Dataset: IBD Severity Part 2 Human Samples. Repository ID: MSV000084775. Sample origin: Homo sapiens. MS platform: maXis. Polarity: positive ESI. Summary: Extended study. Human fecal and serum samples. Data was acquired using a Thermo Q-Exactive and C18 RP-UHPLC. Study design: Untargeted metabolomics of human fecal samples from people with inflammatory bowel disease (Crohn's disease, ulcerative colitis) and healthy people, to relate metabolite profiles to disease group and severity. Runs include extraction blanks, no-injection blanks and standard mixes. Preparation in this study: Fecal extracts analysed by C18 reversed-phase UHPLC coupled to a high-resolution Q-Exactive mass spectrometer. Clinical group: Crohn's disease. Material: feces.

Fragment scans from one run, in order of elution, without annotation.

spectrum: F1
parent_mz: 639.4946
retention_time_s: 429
mz_values: [357.232, 339.222, 375.243, 639.488, 358.235, 340.224, 321.210, 376.245, 359.236]
intensity_values: [1000, 662, 440, 291, 192, 140, 101, 89, 25]

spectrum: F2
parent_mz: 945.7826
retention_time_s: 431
mz_values: [345.238, 641.493, 640.490, 346.242, 643.481, 642.492, 639.489, 645.495, 646.512, 323.256, 644.494, 347.244]
intensity_values: [1000, 302, 256, 198, 108, 87, 57, 49, 40, 35, 35, 24]

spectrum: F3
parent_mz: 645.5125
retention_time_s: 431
mz_values: [346.272, 345.237, 347.274, 361.225, 343.215, 379.234]
intensity_values: [1000, 489, 197, 25, 21, 21]

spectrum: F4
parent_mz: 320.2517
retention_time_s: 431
mz_values: [306.282, 81.069, 95.085, 107.085, 109.100, 161.130, 123.117, 149.131, 307.264, 93.071, 83.086, 121.101, 167.142, 62.059, 135.116, 97.101, 153.128, 69.072, 97.066, 105.071, 265.254, 113.060]
intensity_values: [1000, 935, 789, 727, 696, 577, 473, 465, 461, 458, 365, 338, 338, 323, 308, 304, 281, 277, 273, 273, 238, 235]

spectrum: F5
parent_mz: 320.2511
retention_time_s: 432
mz_values: [81.072, 109.101, 95.086, 93.069, 133.103, 163.149, 247.248, 147.119, 149.131, 69.070, 139.111, 191.181, 85.068, 230.163]
intensity_values: [1000, 577, 511, 496, 469, 264, 261, 252, 249, 237, 237, 204, 198, 174]

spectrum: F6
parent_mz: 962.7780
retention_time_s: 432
mz_values: [661.473, 662.496, 663.501, 639.485, 667.486, 345.237, 664.518, 640.486, 668.498, 357.228, 660.452, 659.449, 665.505, 379.126, 658.465]
intensity_values: [1000, 677, 359, 234, 201, 188, 130, 124, 65, 56, 40, 39, 33, 31, 31]

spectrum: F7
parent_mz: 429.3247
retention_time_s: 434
mz_values: [429.320, 339.222, 357.237, 321.212, 340.223, 341.230, 358.232, 107.084, 322.215]
intensity_values: [1000, 547, 256, 246, 145, 72, 53, 45, 44]

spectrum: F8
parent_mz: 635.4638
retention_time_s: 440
mz_values: [355.217, 373.227, 337.206, 356.220, 374.230, 338.209, 321.239, 343.221, 359.210, 375.231]
intensity_values: [1000, 769, 328, 237, 147, 92, 35, 34, 28, 22]

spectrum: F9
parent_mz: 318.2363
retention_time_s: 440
mz_values: [141.128, 123.116, 109.102, 81.071, 253.253, 135.116, 71.085, 107.085, 142.132, 207.093, 161.131, 96.089, 119.087, 245.228, 201.116, 299.258, 111.120, 153.058, 83.086, 95.087, 237.138, 91.055]
intensity_values: [1000, 388, 381, 355, 228, 208, 189, 161, 134, 134, 126, 118, 116, 115, 98, 98, 93, 87, 85, 85, 83, 81]

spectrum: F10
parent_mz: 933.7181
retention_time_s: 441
mz_values: [635.456, 636.459, 343.222, 637.461, 355.217, 373.232]
intensity_values: [1000, 388, 218, 108, 36, 24]

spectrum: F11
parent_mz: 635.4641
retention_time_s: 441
mz_values: [355.216, 373.227, 337.205, 356.218, 374.232, 338.212, 343.224, 321.242, 357.225, 375.229]
intensity_values: [1000, 729, 400, 235, 164, 122, 35, 31, 27, 20]

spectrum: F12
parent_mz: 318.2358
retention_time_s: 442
mz_values: [141.127, 95.086, 123.117, 71.085, 133.103, 281.244, 69.069, 83.085, 109.102, 169.052, 163.151, 231.052, 263.244, 105.070, 111.116, 163.074]
intensity_values: [1000, 970, 743, 707, 683, 545, 521, 479, 455, 431, 419, 413, 407, 389, 353, 353]

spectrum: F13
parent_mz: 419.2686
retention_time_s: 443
mz_values: [355.263, 356.267, 411.221, 419.263, 357.271, 355.215, 417.347, 393.208, 247.168, 412.230, 392.244, 245.153, 107.086, 337.255, 410.759, 147.118, 255.213, 181.123, 173.133, 337.209]
intensity_values: [1000, 289, 96, 71, 51, 41, 41, 39, 37, 35, 33, 32, 31, 30, 26, 25, 25, 25, 22, 21]

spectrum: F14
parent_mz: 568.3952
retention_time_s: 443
mz_values: [355.264, 419.263, 465.251, 419.764, 356.267, 447.247, 466.258, 410.255, 410.759, 420.265, 392.247, 483.259, 299.258, 357.273, 401.248, 429.234, 411.263, 401.755, 448.258, 392.749, 337.251, 440.281]
intensity_values: [1000, 761, 432, 428, 266, 190, 138, 131, 126, 100, 76, 73, 71, 64, 63, 55, 55, 54, 48, 38, 33, 32]

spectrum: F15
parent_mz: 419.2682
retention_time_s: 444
mz_values: [355.264, 356.266, 411.222, 401.254, 337.255, 245.154, 393.211, 357.269, 247.168, 412.222]
intensity_values: [1000, 223, 64, 31, 29, 29, 27, 27, 25, 21]

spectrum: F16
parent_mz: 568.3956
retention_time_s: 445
mz_values: [419.264, 355.264, 419.766, 465.254, 356.267, 447.244, 410.260, 392.245, 420.264, 410.758, 483.261, 401.248, 466.254, 429.230, 411.256, 448.248, 420.761, 401.755, 321.241, 299.254, 133.103, 147.118]
intensity_values: [1000, 962, 630, 482, 314, 248, 191, 157, 152, 130, 106, 102, 98, 93, 91, 77, 74, 71, 68, 57, 51, 50]

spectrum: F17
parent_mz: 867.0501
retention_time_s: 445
mz_values: [837.517, 819.040, 838.524, 818.542, 745.539, 819.544, 763.548, 781.564, 746.549, 799.576, 820.055, 764.560, 355.265, 839.515, 373.279, 727.530, 800.566, 728.534, 623.910, 782.577, 825.530, 843.563]
intensity_values: [1000, 743, 611, 589, 404, 404, 346, 299, 260, 229, 217, 186, 183, 128, 110, 107, 107, 104, 102, 102, 94, 81]

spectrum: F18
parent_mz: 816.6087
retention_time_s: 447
mz_values: [355.263, 356.269, 727.536, 745.539, 746.552, 373.275, 728.538, 763.554, 357.277, 764.566, 709.532, 353.249, 710.525, 781.557, 374.279, 413.267, 729.534]
intensity_values: [1000, 433, 416, 383, 261, 247, 179, 130, 104, 97, 92, 86, 79, 69, 68, 57, 54]

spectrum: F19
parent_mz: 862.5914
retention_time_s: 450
mz_values: [862.578]
intensity_values: [1000]

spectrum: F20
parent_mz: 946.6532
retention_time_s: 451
mz_values: [502.332, 503.340, 892.611, 337.255, 893.598, 874.598, 520.342, 911.629, 928.631, 875.599, 910.619, 338.259, 929.651, 166.088, 857.582, 538.351, 856.587, 355.258, 504.342, 930.627, 943.520, 876.601]
intensity_values: [1000, 392, 218, 199, 167, 152, 150, 150, 123, 122, 122, 105, 80, 79, 77, 75, 72, 70, 66, 58, 46, 45]

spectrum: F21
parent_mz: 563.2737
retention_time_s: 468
mz_values: [561.386, 356.859, 548.589]
intensity_values: [1000, 699, 699]

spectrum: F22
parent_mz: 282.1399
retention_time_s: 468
mz_values: [252.126, 222.115, 223.122, 229.120, 226.096, 215.107, 209.105, 214.100, 121.102, 230.118, 202.097, 233.107, 244.819, 241.119]
intensity_values: [1000, 510, 305, 171, 136, 126, 120, 112, 92, 84, 61, 61, 53, 50]

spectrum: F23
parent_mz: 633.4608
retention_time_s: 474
mz_values: [633.456, 455.349, 631.473, 630.277]
intensity_values: [1000, 82, 63, 51]

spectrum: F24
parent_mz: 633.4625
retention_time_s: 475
mz_values: [633.457, 455.350, 631.372, 279.818, 427.304, 199.019, 102.064]
intensity_values: [1000, 115, 69, 51, 48, 47, 45]

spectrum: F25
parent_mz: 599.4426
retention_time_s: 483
mz_values: [337.206, 319.194, 338.209, 355.215, 320.200, 339.211, 341.198, 472.284]
intensity_values: [1000, 404, 221, 135, 74, 32, 28, 24]

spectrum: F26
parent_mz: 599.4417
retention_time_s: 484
mz_values: [337.206, 319.195, 338.208, 355.214, 320.199, 325.212, 356.219, 357.285, 339.206]
intensity_values: [1000, 316, 206, 173, 71, 34, 30, 29, 25]

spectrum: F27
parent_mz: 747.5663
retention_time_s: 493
mz_values: [357.279, 355.263, 358.282, 711.528, 373.273, 712.532, 356.265, 247.169, 729.547, 135.116, 275.201, 713.537, 201.164, 337.249, 730.542, 196.140, 215.182, 193.122, 319.250]
intensity_values: [1000, 472, 279, 184, 146, 106, 100, 87, 86, 78, 60, 60, 55, 47, 44, 37, 36, 34, 30]

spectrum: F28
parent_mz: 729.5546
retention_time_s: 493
mz_values: [357.279, 355.264, 358.283, 356.272, 247.171, 121.100, 275.201, 729.549, 373.269, 711.533, 149.132, 249.185, 189.169, 163.148, 320.253, 713.533, 374.276, 241.193, 359.292, 216.182, 435.189, 201.159]
intensity_values: [1000, 444, 254, 153, 128, 118, 112, 109, 104, 99, 93, 83, 69, 59, 58, 58, 57, 56, 55, 54, 54, 53]

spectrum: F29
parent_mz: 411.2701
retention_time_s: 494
mz_values: [357.284, 355.265, 358.282, 161.133, 181.122, 121.103, 149.134, 307.185, 221.152, 207.141, 208.144, 119.083, 384.259, 409.258, 79.056, 215.183, 99.042]
intensity_values: [1000, 391, 386, 381, 289, 236, 202, 194, 189, 184, 184, 181, 181, 163, 157, 155, 152]

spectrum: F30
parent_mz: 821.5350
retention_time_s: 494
mz_values: [414.300, 821.528, 415.308, 770.574, 806.602, 432.309, 788.580, 790.578, 339.269]
intensity_values: [1000, 552, 247, 97, 93, 77, 62, 54, 50]

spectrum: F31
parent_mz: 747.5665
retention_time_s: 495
mz_values: [357.281, 355.264, 358.283, 356.267, 247.168, 373.271, 711.548, 359.285, 275.198, 351.216, 181.124, 485.368, 729.542, 235.165, 151.191, 374.277, 145.101, 355.219, 241.195, 712.529, 409.237]
intensity_values: [1000, 635, 300, 169, 168, 109, 103, 88, 76, 71, 70, 64, 63, 58, 56, 56, 55, 55, 53, 51, 50]

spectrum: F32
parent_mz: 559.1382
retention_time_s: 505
mz_values: [559.131, 301.058, 356.075, 357.063, 223.062, 285.011, 343.015, 287.007, 299.065, 301.211, 434.801]
intensity_values: [1000, 48, 38, 37, 34, 34, 27, 25, 24, 20, 18]

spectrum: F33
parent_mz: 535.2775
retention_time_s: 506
mz_values: [535.273, 355.070, 223.063, 285.011, 299.062, 225.044, 508.280, 475.300, 474.296, 267.000, 507.268, 73.046, 281.048, 286.010, 507.309, 435.260, 506.229, 436.245, 356.070, 434.245, 149.045, 357.068]
intensity_values: [1000, 279, 218, 167, 145, 106, 102, 98, 88, 86, 81, 78, 75, 65, 57, 52, 52, 46, 41, 39, 37, 37]

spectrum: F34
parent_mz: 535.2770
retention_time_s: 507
mz_values: [535.270, 507.280, 355.073, 285.011, 299.060, 435.256, 225.040, 223.066, 281.051, 447.221, 506.228, 357.066, 300.065, 356.066, 73.045, 474.295, 371.103, 267.000, 91.057, 433.205, 268.005, 448.261]
intensity_values: [1000, 167, 166, 151, 135, 111, 106, 101, 86, 84, 79, 67, 64, 57, 53, 52, 46, 43, 42, 40, 36, 32]

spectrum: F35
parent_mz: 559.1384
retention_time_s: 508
mz_values: [225.057, 158.966, 300.066, 358.071, 356.068, 80.950, 224.064, 227.042, 301.065]
intensity_values: [1000, 861, 819, 819, 776, 755, 744, 659, 606]

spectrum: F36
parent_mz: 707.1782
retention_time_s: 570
mz_values: [707.169, 285.010, 355.068, 301.058, 373.105, 283.045, 341.022, 299.062, 224.067, 284.811, 357.076, 359.041, 647.433, 361.025, 184.894, 504.669, 705.506, 195.098, 704.565]
intensity_values: [1000, 40, 39, 36, 33, 26, 25, 19, 17, 17, 17, 16, 16, 16, 16, 16, 15, 15, 15]

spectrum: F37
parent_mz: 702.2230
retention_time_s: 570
mz_values: [355.069, 223.064, 359.025, 429.086, 281.052, 356.072, 297.082, 285.007, 341.018, 357.071, 299.059, 373.094, 225.050, 184.889, 286.016, 371.094, 300.077, 360.040, 227.058, 284.816, 447.116]
intensity_values: [1000, 687, 349, 319, 271, 248, 243, 222, 222, 213, 197, 157, 144, 134, 129, 125, 120, 114, 104, 100, 100]

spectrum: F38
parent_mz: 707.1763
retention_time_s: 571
mz_values: [707.169, 357.071, 355.073, 286.011, 356.069, 149.046, 358.069, 299.063, 429.085, 343.017, 297.087, 179.068, 371.106, 360.026, 227.051, 99.041, 505.672, 167.057]
intensity_values: [1000, 57, 36, 21, 19, 17, 17, 11, 11, 10, 10, 10, 10, 9, 9, 8, 8, 8]

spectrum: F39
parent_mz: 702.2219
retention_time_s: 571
mz_values: [355.070, 223.064, 359.030, 299.062, 371.106, 285.005, 357.069, 281.049, 356.068, 429.088, 445.123, 224.060, 297.078, 225.050, 300.060, 430.089, 359.077, 361.023, 341.022, 149.042, 286.006, 431.084]
intensity_values: [1000, 649, 593, 348, 296, 229, 222, 194, 181, 153, 140, 121, 120, 110, 110, 107, 93, 80, 75, 73, 64, 64]

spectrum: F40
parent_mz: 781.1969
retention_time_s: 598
mz_values: [781.186, 357.066, 355.070, 356.073, 429.087, 299.062, 372.108, 373.100, 223.066, 430.093, 283.051, 371.104, 300.059, 301.060, 360.031, 358.064, 297.088, 359.063, 359.034, 361.022, 431.089, 281.135]
intensity_values: [1000, 107, 106, 91, 61, 50, 37, 37, 36, 31, 29, 28, 28, 27, 27, 27, 26, 25, 24, 24, 23, 22]

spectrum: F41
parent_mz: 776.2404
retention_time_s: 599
mz_values: [355.070, 371.100, 223.066, 299.063, 356.071, 429.091, 357.065, 359.029, 297.083, 281.051, 224.065, 430.089, 341.016, 372.103, 73.048, 167.057, 445.116, 225.042, 282.053, 503.104, 360.025, 285.016]
intensity_values: [1000, 522, 396, 378, 371, 355, 272, 252, 181, 175, 171, 141, 135, 130, 120, 117, 97, 93, 93, 86, 83, 76]

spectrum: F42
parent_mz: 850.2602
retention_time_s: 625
mz_values: [355.070, 371.103, 356.071, 429.089, 299.062, 445.121, 357.070, 223.064, 359.028, 372.101, 297.084, 430.092, 447.120, 373.099, 281.051, 431.086, 446.122, 503.107, 341.017, 225.044, 300.060, 360.028]
intensity_values: [1000, 735, 329, 301, 255, 201, 191, 188, 180, 177, 141, 132, 121, 113, 101, 94, 92, 83, 81, 70, 65, 59]

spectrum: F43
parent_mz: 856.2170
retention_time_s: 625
mz_values: [856.208, 357.071, 355.071, 356.070, 373.103, 371.102, 372.099, 358.070, 431.083, 299.063, 374.098, 359.029, 300.064, 430.092, 432.087, 361.022, 445.120, 429.090, 223.062, 281.050, 446.122, 225.067]
intensity_values: [1000, 625, 579, 457, 299, 281, 225, 189, 187, 178, 162, 127, 121, 118, 118, 113, 107, 104, 95, 90, 88, 85]

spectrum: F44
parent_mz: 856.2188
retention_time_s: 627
mz_values: [357.070, 355.071, 356.069, 373.102, 372.104, 371.103, 299.070, 358.065, 300.065, 431.089, 301.060, 429.088, 298.085, 447.108, 361.023, 223.060, 374.102, 282.055, 359.025, 445.122, 430.092, 446.111]
intensity_values: [1000, 951, 709, 688, 475, 419, 395, 368, 274, 274, 260, 258, 244, 221, 212, 210, 194, 186, 164, 161, 154, 154]

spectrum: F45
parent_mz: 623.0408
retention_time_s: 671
mz_values: [540.007, 477.996, 393.971, 558.009, 226.954, 158.989, 413.972, 354.979, 541.011, 475.995, 216.924, 352.946, 158.966, 621.498, 496.002, 449.252, 80.948, 268.992, 620.430]
intensity_values: [1000, 368, 281, 258, 197, 195, 188, 182, 180, 169, 152, 152, 140, 139, 129, 123, 118, 114, 108]

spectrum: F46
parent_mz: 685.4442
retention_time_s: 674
mz_values: [685.437]
intensity_values: [1000]

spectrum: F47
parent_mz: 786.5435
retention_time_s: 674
mz_values: [124.087, 783.870, 663.459, 607.393, 784.212, 783.530, 551.325, 122.098, 664.451, 495.262, 552.336, 608.402, 226.949, 784.544, 783.183, 107.074, 467.307, 125.091, 783.729, 561.362, 743.409]
intensity_values: [1000, 454, 314, 294, 289, 282, 227, 190, 166, 160, 159, 155, 110, 87, 70, 63, 62, 46, 46, 44, 42]

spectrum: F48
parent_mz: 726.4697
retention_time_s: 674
mz_values: [685.437, 686.440, 687.443]
intensity_values: [1000, 437, 112]

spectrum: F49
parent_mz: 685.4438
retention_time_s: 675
mz_values: [685.437]
intensity_values: [1000]

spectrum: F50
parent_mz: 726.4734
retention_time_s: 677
mz_values: [685.437, 686.440, 687.442]
intensity_values: [1000, 469, 134]

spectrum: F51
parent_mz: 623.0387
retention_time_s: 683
mz_values: [540.007, 623.031, 477.988, 558.021, 475.990, 331.952, 226.954, 197.078, 251.086, 413.980, 216.922, 455.975, 125.991, 90.979, 249.114, 235.127, 295.178, 353.966, 541.003]
intensity_values: [1000, 955, 494, 412, 283, 253, 222, 202, 173, 156, 131, 122, 120, 114, 108, 94, 94, 92, 89]

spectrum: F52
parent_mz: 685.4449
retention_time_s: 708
mz_values: [685.435, 226.955, 295.153, 158.962, 216.924, 203.032, 237.109, 347.003, 242.926, 283.118, 683.642, 218.918, 484.989, 681.701]
intensity_values: [1000, 85, 55, 44, 32, 31, 31, 27, 23, 22, 22, 21, 21, 21]

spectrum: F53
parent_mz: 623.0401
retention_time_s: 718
mz_values: [540.007, 623.032, 558.017, 477.994, 393.970, 216.924, 415.972, 541.009, 226.949, 457.990, 413.976, 455.978, 200.958, 90.978, 619.448, 542.007, 476.000, 293.140, 237.108, 158.965, 355.152, 268.923]
intensity_values: [1000, 766, 302, 291, 260, 208, 197, 197, 156, 138, 104, 103, 98, 97, 96, 95, 93, 87, 85, 81, 75, 74]

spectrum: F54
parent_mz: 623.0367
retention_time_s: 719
mz_values: [623.033, 540.010, 158.965, 558.016, 477.991, 226.948, 475.993, 216.922, 331.957, 393.967, 297.139, 90.977, 373.970, 621.351, 333.944, 413.977, 64.979, 148.983, 284.971, 559.117, 290.931, 415.966]
intensity_values: [1000, 845, 331, 294, 284, 220, 200, 180, 130, 90, 85, 82, 81, 80, 77, 77, 71, 70, 69, 68, 67, 67]

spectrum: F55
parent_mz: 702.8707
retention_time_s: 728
mz_values: [226.952, 362.926, 158.964, 430.913, 90.977, 294.937, 227.954]
intensity_values: [1000, 214, 155, 95, 65, 61, 23]

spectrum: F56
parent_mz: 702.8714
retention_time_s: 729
mz_values: [226.953, 362.928, 158.966, 90.978, 430.911, 294.939, 687.387, 228.958, 166.087, 235.793]
intensity_values: [1000, 187, 134, 90, 61, 52, 27, 25, 22, 21]
